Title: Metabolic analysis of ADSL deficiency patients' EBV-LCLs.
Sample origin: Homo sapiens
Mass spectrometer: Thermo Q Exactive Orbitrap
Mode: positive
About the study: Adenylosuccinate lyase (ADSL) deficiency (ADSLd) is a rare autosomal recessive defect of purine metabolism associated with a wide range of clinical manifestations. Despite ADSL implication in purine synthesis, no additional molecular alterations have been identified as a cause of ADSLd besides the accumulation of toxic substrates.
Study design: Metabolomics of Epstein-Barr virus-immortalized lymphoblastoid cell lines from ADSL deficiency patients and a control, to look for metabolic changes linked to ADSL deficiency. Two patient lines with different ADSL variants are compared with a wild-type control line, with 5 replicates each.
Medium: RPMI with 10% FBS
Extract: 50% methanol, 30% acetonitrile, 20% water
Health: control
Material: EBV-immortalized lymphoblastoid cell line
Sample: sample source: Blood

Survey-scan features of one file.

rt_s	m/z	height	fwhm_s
247	234.145	6.5e5	19
247	174.014	3.9e5	33
247	231.143	9.8e4	13
247	179.107	8.5e4	24
249	250.080	7.6e5	14
249	370.200	3.3e5	13
249	303.056	2.7e5	27
249	476.062	1.0e5	25
250	235.080	5.1e5	55
250	325.038	4.2e5	30
250	132.094	1.9e5	20
250	214.006	1.2e5	33
250	175.071	1.0e5	26
250	214.253	1.0e5	40
250	126.066	8.9e4	18
251	395.356	1.1e5	9
251	279.978	9.0e4	25
253	132.143	2.6e5	16
253	283.175	1.2e5	8
254	193.095	4.5e5	43
254	141.066	3.9e5	31
254	146.081	2.7e5	24
254	164.092	2.4e5	15
254	195.996	2.2e5	37
254	385.101	2.1e5	33
254	202.071	1.7e5	32
254	215.040	1.6e5	29
254	117.102	1.4e5	14
254	155.081	9.9e4	15
254	226.107	9.8e4	37
254	684.201	8.8e4	13
255	211.069	5.9e5	28
255	194.118	4.6e5	164
255	161.092	3.3e5	15
255	139.018	3.2e5	34
255	129.066	2.2e5	38
255	212.105	2.2e5	11
255	179.049	2.1e5	35
255	201.087	1.7e5	6
255	350.192	1.5e5	9
255	328.160	1.4e5	13
256	250.051	6.0e5	90
256	106.086	5.0e5	19
256	236.073	3.5e5	49
256	192.024	2.9e5	26
256	275.103	2.8e5	63
256	196.080	2.7e5	19
256	335.158	2.1e5	140
256	761.587	1.7e5	20
256	215.094	1.5e5	44
256	180.088	1.1e5	6
256	219.134	9.7e4	11
256	787.603	9.5e4	11
256	186.222	8.6e4	38
258	133.099	4.6e5	13
258	445.165	3.1e5	26
258	212.084	2.4e5	87
258	172.060	2.4e5	28
258	132.062	2.1e5	13
258	343.189	1.6e5	15
259	370.233	9.5e5	16
259	132.106	7.7e5	14
259	132.087	3.6e5	9
259	514.312	2.6e5	19
259	209.092	1.7e5	20
259	132.111	1.7e5	15
259	132.121	1.3e5	11
259	327.090	1.1e5	13
259	206.040	1.0e5	10
259	394.189	9.0e4	6
260	132.097	6.7e5	16
260	129.102	5.3e5	19
260	190.090	1.2e5	20
260	212.064	9.2e4	10
261	128.107	1.1e5	23
261	462.096	1.0e5	34
263	251.164	1.1e5	15
263	100.039	9.0e4	13
264	127.073	6.9e5	8
264	116.071	6.2e5	26
264	145.050	4.1e5	16
264	204.151	2.5e5	10
264	139.050	2.1e5	9
264	204.093	1.9e5	14
264	132.085	1.8e5	30
264	204.107	1.8e5	13
264	94.065	1.7e5	49
264	222.170	1.3e5	11
264	208.119	8.9e4	15
264	200.128	8.6e4	29
265	205.120	2.1e5	18
265	144.066	1.2e5	8
265	103.087	1.0e5	15
266	251.123	4.1e5	20
266	291.235	9.4e4	20
268	148.060	3.9e5	25
268	118.050	3.0e5	10
268	780.633	1.5e5	97
268	196.097	9.2e4	33
269	204.131	4.0e5	19
